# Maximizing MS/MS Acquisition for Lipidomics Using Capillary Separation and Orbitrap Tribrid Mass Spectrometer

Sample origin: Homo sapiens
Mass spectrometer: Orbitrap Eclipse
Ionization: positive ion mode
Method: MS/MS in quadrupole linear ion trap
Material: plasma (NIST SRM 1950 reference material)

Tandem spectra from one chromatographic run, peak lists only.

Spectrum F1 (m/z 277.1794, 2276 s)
[
	56.9900 / 74
	59.9960 / 34
	88.9900 / 25
	159.1970 / 25
	162.0310 / 25
	165.0711 / 19
	174.9900 / 29
	178.1780 / 27
	203.0550 / 24
	205.1410 / 18
	221.1890 / 26
	222.0700 / 100
	236.1410 / 59
	260.1880 / 23
]

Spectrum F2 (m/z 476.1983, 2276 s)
[
	88.0090 / 24
	142.0960 / 100
	149.0440 / 43
	167.9671 / 26
	221.1360 / 26
	222.9680 / 31
	224.9691 / 32
	227.1281 / 44
	240.0551 / 62
	240.9951 / 44
	284.0461 / 28
	285.2790 / 30
	300.1470 / 41
	372.2240 / 72
]

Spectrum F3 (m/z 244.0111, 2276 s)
[
	54.9580 / 73
	57.0370 / 4
	73.0301 / 25
	83.0871 / 100
	113.9841 / 4
	129.9140 / 4
	131.9550 / 4
	141.9860 / 4
	160.0160 / 21
	161.8150 / 4
	188.0001 / 4
	209.0360 / 3
	215.9350 / 14
	226.1530 / 7
]

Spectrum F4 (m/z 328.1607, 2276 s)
[
	56.9350 / 11
	73.0441 / 10
	73.9970 / 5
	90.9600 / 8
	95.1210 / 6
	98.9420 / 34
	102.1391 / 7
	159.0710 / 5
	175.0110 / 7
	221.1391 / 100
	224.9851 / 30
	233.9560 / 9
	239.0430 / 97
	251.0900 / 7
]

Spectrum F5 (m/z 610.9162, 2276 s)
[
	72.9880 / 10
	91.0950 / 8
	148.9611 / 8
	221.0690 / 13
	222.0871 / 9
	238.9961 / 16
	285.0331 / 15
	286.1090 / 15
	298.9961 / 25
	299.8580 / 8
	354.9810 / 74
	356.0170 / 100
	416.0100 / 11
	510.9220 / 15
]

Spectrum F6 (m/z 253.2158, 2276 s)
[
	56.9931 / 72
	68.9000 / 24
	81.0460 / 31
	95.1220 / 47
	97.0211 / 37
	99.0210 / 84
	109.0940 / 38
	123.0601 / 34
	141.0190 / 83
	151.0090 / 23
	179.0500 / 38
	197.1250 / 100
	225.1060 / 23
	235.0571 / 28
]

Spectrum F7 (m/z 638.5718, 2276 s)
[
	95.0531 / 6
	96.9940 / 6
	121.0460 / 6
	183.9501 / 8
	265.0981 / 8
	339.2270 / 100
	429.4590 / 7
	486.8551 / 6
	514.3231 / 11
	526.2350 / 18
	541.1960 / 7
	582.2220 / 14
	603.5001 / 58
	620.5151 / 10
]

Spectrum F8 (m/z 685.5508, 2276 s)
[
	72.9580 / 5
	123.0610 / 6
	135.1310 / 8
	225.1530 / 6
	272.1970 / 7
	355.0291 / 7
	356.0561 / 13
	359.0210 / 6
	359.3971 / 5
	359.9800 / 6
	429.1200 / 9
	430.1290 / 13
	570.5760 / 100
	571.0070 / 5
]

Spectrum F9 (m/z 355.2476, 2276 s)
[
	56.9741 / 49
	71.0290 / 17
	73.0310 / 87
	74.0461 / 31
	91.0120 / 52
	91.9501 / 27
	95.0910 / 20
	177.0380 / 15
	249.1570 / 21
	250.2060 / 22
	268.1400 / 26
	269.9541 / 15
	285.1121 / 48
	286.0220 / 100
]

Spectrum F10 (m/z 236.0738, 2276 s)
[
	55.9600 / 14
	56.8921 / 34
	57.9411 / 11
	77.0110 / 11
	95.0841 / 46
	102.0540 / 6
	104.0970 / 18
	105.0341 / 11
	133.0521 / 7
	140.9180 / 64
	171.0100 / 5
	179.1540 / 9
	180.0051 / 23
	219.0011 / 100
]

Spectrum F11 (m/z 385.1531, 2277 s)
[
	91.0260 / 31
	149.0311 / 28
	223.0320 / 40
	224.9220 / 77
	226.0461 / 21
	226.9480 / 100
	239.0010 / 46
	240.0930 / 18
	241.0610 / 30
	298.0740 / 20
	299.0790 / 30
	301.0910 / 48
	358.4200 / 25
	358.8061 / 29
]

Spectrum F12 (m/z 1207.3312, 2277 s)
[
	149.0350 / 39
	167.0240 / 39
	223.0700 / 47
	225.0620 / 84
	241.0930 / 40
	298.9800 / 100
	300.0580 / 81
	355.0830 / 74
	356.1241 / 43
	357.1780 / 85
	357.9590 / 39
	358.8311 / 89
	359.9011 / 67
	360.9831 / 62
]

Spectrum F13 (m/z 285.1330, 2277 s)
[
	54.9750 / 60
	57.0660 / 96
	71.0500 / 55
	85.0680 / 40
	87.9910 / 63
	98.9870 / 75
	109.0920 / 38
	123.1580 / 35
	142.1270 / 62
	143.1190 / 100
	144.0660 / 62
	243.1800 / 44
	268.8140 / 63
	269.1770 / 49
]

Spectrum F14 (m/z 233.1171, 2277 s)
[
	57.0280 / 100
	58.9390 / 23
	68.9881 / 33
	105.0801 / 38
	107.0560 / 32
	121.1210 / 40
	134.9670 / 41
	163.1380 / 34
	175.1660 / 39
	177.0270 / 74
	177.9331 / 38
	191.0200 / 39
	215.0040 / 37
	217.2431 / 23
]

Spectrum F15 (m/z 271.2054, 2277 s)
[
	56.9600 / 60
	69.0850 / 42
	70.9830 / 41
	88.0710 / 74
	95.0741 / 62
	109.0810 / 43
	123.0830 / 40
	129.9900 / 69
	142.0700 / 100
	146.9930 / 58
	197.1570 / 44
	211.1400 / 38
	229.1350 / 45
	253.0431 / 43
]

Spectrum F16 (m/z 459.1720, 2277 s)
[
	73.0081 / 25
	149.0300 / 43
	158.9910 / 73
	166.8730 / 30
	167.9981 / 23
	221.0020 / 38
	222.0140 / 41
	224.9830 / 63
	226.0920 / 44
	239.0520 / 41
	240.0461 / 55
	299.0010 / 32
	299.9850 / 56
	383.2831 / 100
]

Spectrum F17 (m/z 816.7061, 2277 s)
[
	85.9920 / 13
	124.9140 / 4
	184.0280 / 100
	186.1461 / 5
	455.5450 / 3
	522.4911 / 4
	523.4131 / 3
	603.6891 / 4
	635.4920 / 4
	759.4901 / 16
]

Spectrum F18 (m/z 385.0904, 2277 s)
[
	73.0270 / 13
	90.9830 / 12
	98.9881 / 11
	102.1060 / 8
	148.9971 / 21
	167.0190 / 16
	221.0741 / 34
	225.0110 / 93
	226.9361 / 14
	238.9770 / 41
	295.1170 / 13
	299.0560 / 21
	313.0960 / 5
	356.7350 / 100
]

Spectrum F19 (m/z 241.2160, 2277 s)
[
	54.9600 / 49
	56.9051 / 100
	69.0490 / 86
	83.0410 / 58
	93.0420 / 32
	97.0201 / 65
	105.0340 / 37
	109.0790 / 41
	111.1030 / 53
	125.1300 / 32
	156.9960 / 31
	185.0430 / 71
	213.0230 / 32
	223.0580 / 79
]

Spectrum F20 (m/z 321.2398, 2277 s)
[
	57.0010 / 51
	66.9930 / 26
	69.0730 / 70
	80.9960 / 34
	83.0310 / 36
	95.0431 / 73
	97.1141 / 71
	98.8770 / 100
	111.0571 / 48
	121.0770 / 40
	123.0580 / 54
	137.1110 / 33
	148.9410 / 22
	227.0190 / 21
]

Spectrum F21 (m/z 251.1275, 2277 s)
[
	56.9010 / 12
	58.9061 / 100
	93.0940 / 4
	94.9850 / 9
	99.0330 / 27
	120.1080 / 8
	121.1111 / 4
	133.0901 / 4
	148.9590 / 28
	152.9930 / 7
	175.0030 / 4
	191.1450 / 4
	195.0750 / 4
	233.0520 / 9
]

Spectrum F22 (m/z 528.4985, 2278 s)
[
	71.0430 / 4
	85.0600 / 14
	102.0640 / 100
	104.1020 / 12
	184.0231 / 23
	402.9860 / 4
	413.8760 / 4
	439.1970 / 3
	445.1660 / 5
	510.3130 / 4
]

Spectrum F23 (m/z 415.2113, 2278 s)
[
	71.0871 / 4
	73.0790 / 5
	74.0080 / 5
	91.0680 / 5
	99.0180 / 5
	111.0420 / 7
	119.1141 / 100
	120.1510 / 80
	123.0541 / 4
	129.1520 / 6
	135.0610 / 3
	202.0180 / 5
	346.0790 / 11
	399.1860 / 4
]

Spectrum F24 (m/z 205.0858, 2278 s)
[
	57.0350 / 24
	88.0070 / 27
	96.0460 / 22
	97.0011 / 51
	101.0381 / 23
	118.9310 / 27
	120.0630 / 25
	124.0910 / 24
	148.8980 / 53
	149.9710 / 100
	160.0330 / 75
	163.8541 / 34
	187.9610 / 38
	191.0891 / 28
]

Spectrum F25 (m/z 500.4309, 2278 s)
[
	58.9200 / 4
	73.9790 / 100
	203.0900 / 13
	398.2401 / 3
	444.3310 / 3
]

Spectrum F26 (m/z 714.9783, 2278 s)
[
	383.8151 / 38
	398.7910 / 20
	424.8490 / 23
	425.7960 / 100
	440.8390 / 27
	467.8770 / 72
	509.8810 / 83
	513.6210 / 21
	542.0150 / 33
	562.9720 / 14
	563.8470 / 25
	577.8580 / 56
	590.9720 / 24
	605.0420 / 44
]

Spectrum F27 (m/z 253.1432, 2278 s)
[
	56.9760 / 50
	68.9860 / 31
	81.0220 / 27
	95.0940 / 36
	96.9841 / 21
	99.0051 / 79
	109.0031 / 26
	121.0701 / 19
	123.0590 / 39
	137.0770 / 18
	141.0790 / 72
	150.9860 / 18
	178.9960 / 20
	197.1750 / 100
]

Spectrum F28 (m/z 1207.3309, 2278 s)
[
	149.0041 / 61
	225.1730 / 37
	239.0560 / 60
	299.0840 / 94
	300.0361 / 63
	300.9270 / 41
	354.8051 / 67
	355.8721 / 45
	357.0300 / 100
	359.0540 / 57
	360.8470 / 49
	538.0690 / 41
	651.6710 / 41
	729.4301 / 49
]

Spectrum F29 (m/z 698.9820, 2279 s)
[
	148.9970 / 33
	167.0110 / 25
	221.0510 / 68
	221.9870 / 37
	225.0050 / 100
	225.9710 / 25
	239.1460 / 100
	240.1280 / 50
	294.9760 / 32
	296.0360 / 38
	298.9930 / 52
	300.0050 / 34
	370.0690 / 36
	635.0770 / 52
]

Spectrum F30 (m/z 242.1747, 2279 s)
[
	54.9210 / 29
	56.9571 / 100
	81.0710 / 26
	88.0310 / 39
	111.0520 / 47
	123.0850 / 33
	140.1130 / 46
	154.0221 / 20
	182.1570 / 24
	186.1160 / 21
	197.1320 / 20
	199.9020 / 29
	200.2511 / 78
	224.1581 / 44
]

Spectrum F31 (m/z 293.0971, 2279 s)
[
	57.0670 / 6
	58.9500 / 9
	68.9470 / 3
	94.9910 / 5
	101.0100 / 55
	123.0560 / 100
	135.0960 / 5
	148.9380 / 18
	153.0370 / 3
	177.0390 / 3
	181.1530 / 4
	197.1010 / 14
	233.1081 / 4
	237.1310 / 4
]

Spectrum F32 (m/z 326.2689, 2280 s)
[
	56.9761 / 37
	58.9421 / 100
	71.0360 / 28
	85.0460 / 20
	88.0210 / 37
	89.0460 / 16
	94.9471 / 16
	109.0431 / 12
	117.1160 / 20
	121.0140 / 35
	165.1090 / 19
	175.1321 / 15
	183.0611 / 33
	242.0320 / 94
]

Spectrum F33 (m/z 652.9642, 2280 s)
[
	387.4781 / 15
	402.6671 / 15
	429.9891 / 20
	471.6770 / 29
	486.7940 / 21
	504.7601 / 18
	512.1040 / 13
	513.8890 / 43
	529.0830 / 42
	531.8301 / 36
	535.1091 / 15
	555.6400 / 30
	556.0071 / 100
	587.8860 / 15
]

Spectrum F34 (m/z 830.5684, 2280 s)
[
	146.9250 / 24
	184.0070 / 87
	185.1751 / 8
	284.9791 / 9
	299.0800 / 60
	300.0630 / 30
	533.4490 / 12
	550.4700 / 11
	551.4100 / 10
	563.4321 / 9
	564.4260 / 16
	625.4620 / 13
	647.5181 / 100
	771.4401 / 30
]

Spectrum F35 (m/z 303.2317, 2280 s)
[
	56.9160 / 23
	83.0760 / 19
	95.0380 / 35
	99.0060 / 100
	100.0351 / 38
	107.0920 / 22
	109.0810 / 34
	123.0990 / 19
	135.0281 / 43
	147.0141 / 21
	163.1220 / 38
	201.1690 / 27
	257.1520 / 40
	284.9690 / 39
]

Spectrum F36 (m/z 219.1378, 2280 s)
[
	54.9431 / 29
	55.9670 / 14
	82.9430 / 24
	84.0501 / 21
	101.0320 / 40
	102.0980 / 15
	111.0940 / 50
	112.0190 / 74
	129.0530 / 14
	155.0710 / 40
	156.0030 / 100
	173.9800 / 45
	176.0851 / 20
	203.1680 / 13
]

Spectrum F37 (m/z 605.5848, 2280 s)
[
	67.0140 / 5
	81.0940 / 5
	82.9771 / 4
	95.0430 / 9
	109.1100 / 7
	125.1170 / 4
	137.0950 / 4
	264.2551 / 11
	265.3091 / 10
	299.2671 / 87
	346.3101 / 100
	499.7910 / 4
	536.6030 / 4
	570.5810 / 82
]

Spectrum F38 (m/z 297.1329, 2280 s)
[
	54.9811 / 39
	56.9420 / 25
	68.9570 / 15
	73.0380 / 29
	80.9650 / 18
	83.0020 / 13
	91.0670 / 27
	93.0720 / 10
	225.0930 / 36
	225.9390 / 15
	226.9850 / 100
	229.0381 / 13
	281.0221 / 18
	282.9380 / 18
]

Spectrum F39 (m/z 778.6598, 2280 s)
[
	95.0581 / 30
	184.0181 / 26
	239.0740 / 65
	255.0180 / 43
	271.0681 / 100
	481.5140 / 60
	491.3271 / 61
	507.3630 / 31
	519.5630 / 36
	533.5320 / 20
	561.4481 / 30
	595.4531 / 28
	654.7170 / 39
	719.5000 / 34
]

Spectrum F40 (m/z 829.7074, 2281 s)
[
	81.0950 / 4
	135.0710 / 4
	151.0330 / 9
	184.0370 / 36
	285.1820 / 12
	297.2620 / 4
	299.1541 / 100
	549.4570 / 4
	550.4700 / 27
	563.4410 / 29
	565.4280 / 6
	646.5360 / 12
	770.4910 / 5
	811.7170 / 4
]

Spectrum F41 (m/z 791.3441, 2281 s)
[
	86.0581 / 4
	184.0401 / 100
	314.3760 / 20
	315.3160 / 33
	733.4041 / 6
	775.2570 / 5
]

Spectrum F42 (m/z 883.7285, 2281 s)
[
	81.0920 / 27
	94.9841 / 26
	109.0611 / 22
	121.0360 / 15
	135.0810 / 22
	182.9031 / 22
	184.0550 / 56
	188.9890 / 29
	197.0630 / 100
	198.0520 / 47
	199.1381 / 35
	305.9000 / 44
	601.3760 / 18
	865.6281 / 42
]

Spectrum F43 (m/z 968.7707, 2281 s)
[
	81.0781 / 45
	91.0391 / 36
	93.1011 / 70
	95.1000 / 96
	104.9761 / 38
	145.1110 / 39
	147.0210 / 39
	159.1531 / 64
	197.1710 / 36
	212.9801 / 38
	623.5880 / 74
	647.5480 / 58
	649.4840 / 64
	968.7610 / 100
]

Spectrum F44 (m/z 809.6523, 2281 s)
[
	86.0900 / 9
	146.8611 / 7
	184.0560 / 100
	185.0110 / 15
	604.6330 / 6
	626.6071 / 23
	750.5400 / 14
]

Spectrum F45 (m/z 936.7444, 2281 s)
[
	81.0700 / 20
	95.0861 / 10
	104.0190 / 15
	109.1360 / 10
	121.0300 / 12
	196.9490 / 100
	217.2701 / 13
	269.9940 / 13
	308.0300 / 12
	322.0160 / 10
	642.1510 / 13
	679.5710 / 14
	759.7200 / 16
	918.7550 / 10
]

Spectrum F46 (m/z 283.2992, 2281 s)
[
	54.9581 / 10
	88.0950 / 36
	142.1001 / 100
]

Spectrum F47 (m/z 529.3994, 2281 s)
[
	86.0601 / 6
	104.0881 / 69
	184.0350 / 100
	511.4601 / 19
]

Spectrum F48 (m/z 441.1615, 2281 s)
[
	81.0350 / 4
	95.1280 / 5
	98.9951 / 100
	102.1060 / 5
	127.0940 / 5
	153.0881 / 5
	159.0200 / 11
	180.9950 / 7
	315.1480 / 8
	352.0970 / 40
	356.8010 / 24
	370.9130 / 7
	381.3061 / 13
	398.6850 / 6
]

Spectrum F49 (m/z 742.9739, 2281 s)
[
	184.0421 / 94
	398.8270 / 27
	427.0660 / 27
	453.6740 / 52
	467.7431 / 14
	468.7430 / 32
	469.2291 / 18
	494.8410 / 17
	495.8281 / 79
	509.7541 / 10
	510.7940 / 69
	525.0001 / 27
	538.0510 / 100
	619.8690 / 84
]

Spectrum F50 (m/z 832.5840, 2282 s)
[
	86.0591 / 15
	146.9151 / 19
	184.0900 / 100
	185.0341 / 6
	299.1300 / 7
	341.3080 / 4
	355.0980 / 14
	627.5090 / 9
	649.6130 / 96
	773.6230 / 26
]

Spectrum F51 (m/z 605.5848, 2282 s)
[
	74.0501 / 11
	83.0500 / 12
	95.0231 / 10
	97.0570 / 9
	108.9470 / 9
	123.1280 / 10
	238.0691 / 16
	266.1611 / 11
	299.2661 / 45
	300.2240 / 66
	346.3480 / 68
	347.3080 / 60
	570.7910 / 10
	571.5670 / 100
]

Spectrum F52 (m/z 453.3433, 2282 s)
[
	71.0121 / 16
	81.0910 / 19
	95.1300 / 19
	110.9310 / 12
	120.9650 / 14
	135.0980 / 12
	197.0100 / 11
	209.1580 / 30
	210.0721 / 63
	226.2601 / 17
	307.1920 / 12
	309.2090 / 12
	336.1470 / 35
	435.3270 / 100
]

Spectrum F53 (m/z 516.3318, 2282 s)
[
	85.0660 / 7
	88.0860 / 4
	102.1340 / 100
	119.0260 / 28
	327.2541 / 15
	355.2840 / 27
	355.7551 / 5
	404.1230 / 9
	415.1441 / 6
	498.3941 / 5
]

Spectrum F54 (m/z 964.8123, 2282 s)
[
	86.0471 / 23
	102.1390 / 100
	311.2711 / 30
	356.8090 / 9
	598.5410 / 15
	625.5860 / 11
	628.3780 / 9
	723.8600 / 9
	747.5490 / 10
	782.3521 / 17
	782.9510 / 13
	811.4050 / 13
	879.4670 / 9
	918.5100 / 11
]

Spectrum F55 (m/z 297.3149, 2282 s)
[
	54.9181 / 32
	56.9920 / 47
	68.9921 / 24
	70.9741 / 17
	73.0011 / 21
	81.0971 / 24
	91.0590 / 17
	95.1041 / 17
	225.0050 / 31
	226.0630 / 18
	226.9951 / 100
	228.9400 / 13
	279.2021 / 13
	280.9741 / 13
]

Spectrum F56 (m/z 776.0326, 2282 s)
[
	315.3161 / 21
	316.3880 / 19
	384.6600 / 46
	426.7540 / 59
	441.6811 / 22
	468.8690 / 52
	510.9580 / 100
	514.8410 / 72
	542.9690 / 51
	552.9241 / 24
	578.9031 / 54
	591.9130 / 27
	605.9870 / 47
	716.0310 / 46
]

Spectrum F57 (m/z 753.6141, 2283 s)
[
	86.0210 / 5
	184.0650 / 100
	185.0070 / 33
	186.0450 / 13
	570.5110 / 8
]

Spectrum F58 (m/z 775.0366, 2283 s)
[
	184.1430 / 23
	314.3010 / 100
	355.7130 / 10
	383.7510 / 15
	425.8391 / 21
	440.7630 / 11
	467.8560 / 29
	509.9370 / 38
	513.7841 / 13
	541.9741 / 21
	577.9031 / 13
	591.0550 / 14
	605.1130 / 16
	715.1090 / 29
]

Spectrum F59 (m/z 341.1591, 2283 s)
[
	54.9580 / 14
	56.9581 / 25
	68.9221 / 8
	70.9591 / 16
	73.0390 / 100
	74.9681 / 7
	81.0491 / 11
	90.9680 / 88
	97.0540 / 8
	99.0250 / 96
	109.0180 / 10
	188.9780 / 8
	285.3391 / 12
	324.8800 / 50
]

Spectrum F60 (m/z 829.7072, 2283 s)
[
	147.0041 / 15
	151.0240 / 12
	184.0740 / 70
	299.1000 / 100
	300.1060 / 87
	301.2670 / 33
	551.4710 / 42
	552.4731 / 36
	564.3181 / 24
	565.3500 / 30
	565.6680 / 13
	648.5140 / 57
	648.9590 / 23
	772.5200 / 35
]

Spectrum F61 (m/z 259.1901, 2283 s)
[
	54.9201 / 24
	56.9680 / 46
	69.0241 / 33
	100.9711 / 62
	107.0430 / 28
	111.0660 / 67
	122.9840 / 100
	129.0760 / 47
	156.9440 / 38
	161.0421 / 28
	173.0360 / 29
	189.1270 / 26
	217.1090 / 43
	241.2811 / 25
]

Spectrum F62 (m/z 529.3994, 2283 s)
[
	74.0830 / 4
	84.9620 / 4
	86.1131 / 4
	102.1091 / 11
	104.0910 / 59
	105.0590 / 12
	184.0901 / 100
	185.0730 / 24
	282.8121 / 4
	355.2460 / 5
	369.2561 / 24
	495.4400 / 6
	512.3600 / 32
	513.5140 / 4
]

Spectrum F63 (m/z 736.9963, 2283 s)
[
	356.8300 / 35
	384.7881 / 25
	426.7510 / 50
	441.7620 / 21
	443.2381 / 21
	468.7120 / 42
	469.0730 / 42
	510.8581 / 83
	513.8840 / 22
	538.1620 / 26
	553.0610 / 22
	584.9771 / 35
	619.9641 / 73
	658.8970 / 100
]

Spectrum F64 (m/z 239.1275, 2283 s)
[
	56.9311 / 51
	68.9590 / 17
	72.9680 / 37
	89.0370 / 32
	91.0331 / 70
	95.0430 / 18
	105.0980 / 45
	109.0350 / 16
	119.1350 / 17
	123.0860 / 26
	137.0351 / 17
	161.0090 / 19
	165.1140 / 20
	221.1290 / 100
]

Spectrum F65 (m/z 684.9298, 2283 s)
[
	73.0890 / 15
	225.0961 / 16
	284.9070 / 19
	341.0070 / 31
	355.1790 / 33
	356.0610 / 33
	358.8271 / 65
	359.1520 / 31
	360.0540 / 80
	383.3490 / 20
	429.1200 / 66
	430.2210 / 100
	518.8950 / 40
	552.9271 / 27
]

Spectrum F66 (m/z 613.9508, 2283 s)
[
	353.7890 / 56
	381.7520 / 100
	396.7240 / 38
	397.7980 / 12
	423.6641 / 36
	424.0180 / 43
	438.7340 / 36
	465.8520 / 88
	480.7280 / 13
	481.1331 / 21
	507.9990 / 46
	522.7890 / 14
	523.1171 / 15
	549.9960 / 41
]

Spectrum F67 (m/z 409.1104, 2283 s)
[
	57.0020 / 30
	70.9891 / 31
	80.9620 / 37
	83.1040 / 59
	94.9000 / 35
	101.0491 / 38
	123.0600 / 33
	228.9780 / 100
	270.9040 / 56
	280.1960 / 32
	307.0051 / 29
	348.9301 / 33
	354.8990 / 33
	391.1790 / 61
]

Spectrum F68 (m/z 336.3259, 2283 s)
[
	56.9750 / 100
	85.0741 / 72
	89.0510 / 51
	95.0840 / 76
	97.0870 / 87
	109.0580 / 52
	113.0131 / 48
	147.0330 / 66
	148.9950 / 87
	151.0670 / 50
	294.1131 / 45
	301.3570 / 55
	318.1580 / 46
	319.3260 / 99
]

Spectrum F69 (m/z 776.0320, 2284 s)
[
	358.6680 / 22
	386.7350 / 32
	428.7951 / 52
	443.7991 / 30
	470.8990 / 29
	486.7811 / 25
	511.9900 / 24
	512.8990 / 100
	516.7620 / 87
	529.0450 / 24
	539.9001 / 29
	580.9420 / 52
	607.9631 / 29
	717.9290 / 65
]

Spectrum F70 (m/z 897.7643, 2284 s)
[
	81.0700 / 13
	83.0550 / 13
	95.0670 / 16
	109.1070 / 12
	110.1360 / 12
	131.0501 / 12
	184.1260 / 21
	598.4171 / 44
	599.1620 / 16
	599.5300 / 85
	600.5681 / 100
	601.3231 / 25
	601.6450 / 31
	602.4700 / 39
]

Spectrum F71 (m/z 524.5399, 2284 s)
[
	104.1281 / 71
	125.1091 / 3
	184.0750 / 100
	219.1451 / 4
	237.2281 / 5
	370.8330 / 9
	371.2540 / 3
	398.7501 / 45
	440.9710 / 10
	506.3560 / 9
]

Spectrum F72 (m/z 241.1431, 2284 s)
[
	54.9970 / 22
	56.9361 / 38
	69.0010 / 26
	81.1121 / 15
	83.0540 / 27
	85.0210 / 14
	95.1160 / 13
	97.1260 / 25
	105.0240 / 15
	109.1080 / 14
	111.1481 / 13
	185.0410 / 25
	223.0170 / 21
	241.1400 / 100
]

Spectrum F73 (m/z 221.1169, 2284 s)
[
	56.9780 / 11
	72.9520 / 100
	73.9771 / 50
	86.9890 / 9
	91.0880 / 99
	92.0130 / 55
	95.0320 / 7
	96.1100 / 12
	138.0790 / 10
	143.9171 / 8
	162.0660 / 11
	166.0380 / 11
	180.0500 / 23
	204.0981 / 9
]

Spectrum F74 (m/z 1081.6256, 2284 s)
[
	301.1240 / 5
	314.2810 / 100
	402.8410 / 11
	403.1490 / 6
	423.1960 / 8
	435.0740 / 17
	453.0680 / 11
	455.1660 / 23
	473.0070 / 40
	473.6780 / 6
	491.0150 / 36
	768.2531 / 27
	828.1670 / 6
	972.6820 / 4
]

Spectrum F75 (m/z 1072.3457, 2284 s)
[
	148.9720 / 45
	167.0250 / 37
	221.0920 / 100
	222.0731 / 50
	223.1111 / 40
	225.0541 / 76
	225.9960 / 34
	227.0191 / 48
	239.0830 / 99
	240.1060 / 54
	241.0510 / 41
	299.0900 / 42
	300.9980 / 25
	302.0040 / 27
]

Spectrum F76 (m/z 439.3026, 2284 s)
[
	66.9191 / 3
	80.9310 / 8
	85.0250 / 6
	95.0080 / 4
	102.0301 / 9
	109.1020 / 5
	197.0601 / 5
	327.0951 / 92
	344.9100 / 4
	345.4000 / 5
	379.3570 / 23
	383.1851 / 100
	421.4200 / 5
]

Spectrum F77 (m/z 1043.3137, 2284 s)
[
	356.8140 / 18
	384.6860 / 61
	399.1090 / 15
	400.4050 / 13
	425.4961 / 11
	441.8231 / 19
	468.9100 / 20
	503.1760 / 11
	510.9431 / 48
	525.8850 / 31
	526.2110 / 13
	552.9271 / 100
	584.9840 / 25
	698.8420 / 14
]

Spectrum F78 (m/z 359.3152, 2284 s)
[
	54.9750 / 10
	56.9821 / 6
	70.9621 / 4
	81.0260 / 4
	82.9980 / 4
	95.0810 / 5
	99.0520 / 100
	99.9611 / 39
	177.0341 / 5
	269.0901 / 4
	270.1251 / 20
	341.2751 / 4
]

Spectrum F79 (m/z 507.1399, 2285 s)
[
	104.0690 / 14
	123.0510 / 100
	171.0200 / 8
	184.1410 / 9
	353.9120 / 12
	381.7140 / 72
	396.1340 / 9
	397.2160 / 8
	403.9220 / 6
	407.1600 / 8
	411.9311 / 11
	423.7130 / 35
	471.7960 / 7
	490.3550 / 9
]

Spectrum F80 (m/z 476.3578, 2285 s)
[
	73.0310 / 13
	149.0070 / 46
	166.9870 / 45
	221.1380 / 73
	224.9960 / 79
	227.0280 / 13
	238.9901 / 100
	281.0381 / 16
	295.1720 / 84
	298.9210 / 92
	313.1050 / 9
	355.0270 / 11
	369.1170 / 79
	381.2321 / 26
]

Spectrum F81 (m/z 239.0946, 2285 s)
[
	56.9741 / 30
	58.9901 / 17
	72.9340 / 31
	91.0580 / 24
	91.9800 / 19
	104.9491 / 32
	111.0521 / 16
	130.0650 / 25
	134.0290 / 16
	157.9720 / 25
	193.9960 / 18
	195.1961 / 19
	207.9831 / 16
	222.0300 / 100
]

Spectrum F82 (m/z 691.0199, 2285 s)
[
	356.7780 / 21
	400.0200 / 21
	423.0540 / 25
	464.8340 / 38
	483.9021 / 26
	506.8060 / 46
	507.3010 / 31
	521.9620 / 28
	522.7631 / 25
	548.6641 / 29
	549.0270 / 100
	631.2070 / 33
	660.5440 / 22
	673.1980 / 25
]

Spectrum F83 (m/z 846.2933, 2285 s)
[
	73.0400 / 9
	149.0360 / 33
	167.0651 / 24
	184.0500 / 30
	221.0430 / 62
	225.0480 / 100
	239.0690 / 85
	286.3191 / 40
	295.0301 / 34
	297.0740 / 8
	299.0740 / 60
	369.0070 / 32
	505.5481 / 8
	663.4600 / 9
]

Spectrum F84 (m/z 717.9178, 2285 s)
[
	184.0650 / 44
	358.7240 / 41
	386.6960 / 79
	400.6910 / 32
	428.8151 / 100
	443.8110 / 45
	470.8921 / 73
	485.9210 / 67
	512.9700 / 95
	523.8590 / 87
	544.8010 / 34
	580.7910 / 56
	581.1411 / 45
	607.9821 / 41
]

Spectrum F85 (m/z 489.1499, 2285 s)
[
	91.0421 / 12
	105.0540 / 100
	118.9220 / 12
	123.0751 / 45
	135.1620 / 18
	359.0171 / 10
	377.2491 / 23
	393.2680 / 16
	400.9301 / 23
	411.0650 / 66
	411.4771 / 18
	419.0570 / 43
	433.4220 / 16
	471.4191 / 12
]

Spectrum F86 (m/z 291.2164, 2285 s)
[
	57.0020 / 40
	81.0880 / 19
	94.9640 / 26
	105.0380 / 22
	109.0820 / 15
	121.0161 / 100
	123.0001 / 21
	161.1080 / 13
	173.1220 / 12
	197.0431 / 53
	212.9570 / 12
	249.2220 / 15
	255.2520 / 14
	273.0310 / 19
]

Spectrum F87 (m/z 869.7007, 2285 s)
[
	93.0520 / 21
	95.1281 / 33
	107.0540 / 15
	121.1301 / 18
	135.1530 / 15
	311.2961 / 14
	338.1971 / 12
	571.4910 / 38
	572.4791 / 76
	573.4691 / 52
	574.5270 / 100
	597.5120 / 20
	598.5710 / 56
	600.6050 / 27
]

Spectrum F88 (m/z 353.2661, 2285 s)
[
	56.9470 / 38
	58.8970 / 17
	68.9730 / 42
	71.0650 / 28
	83.0390 / 24
	85.0021 / 31
	94.9450 / 33
	97.1360 / 23
	99.0961 / 100
	99.9690 / 22
	108.9920 / 21
	111.1140 / 33
	265.2080 / 17
	335.2150 / 25
]

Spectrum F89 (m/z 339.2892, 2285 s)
[
	54.9730 / 34
	56.9720 / 91
	69.0410 / 75
	71.0981 / 49
	81.0540 / 64
	83.0680 / 100
	84.0720 / 34
	85.0680 / 37
	95.1010 / 56
	109.0640 / 50
	111.0700 / 48
	121.1070 / 45
	304.3470 / 65
	322.2840 / 46
]

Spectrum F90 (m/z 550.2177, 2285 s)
[
	221.1930 / 6
	223.0420 / 5
	226.0220 / 3
	239.0900 / 7
	239.9971 / 9
	241.1160 / 5
	242.0630 / 4
	356.7671 / 35
	372.1040 / 4
	384.7940 / 100
	426.7380 / 56
	468.8450 / 47
	497.3640 / 4
	510.8610 / 17
]

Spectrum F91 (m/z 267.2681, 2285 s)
[
	56.9811 / 100
	81.0510 / 15
	83.0630 / 20
	94.9990 / 23
	97.0520 / 15
	99.0210 / 28
	109.0620 / 18
	120.9760 / 16
	123.1070 / 19
	133.0980 / 15
	147.0260 / 14
	148.9820 / 19
	151.1190 / 15
	169.0151 / 16
]
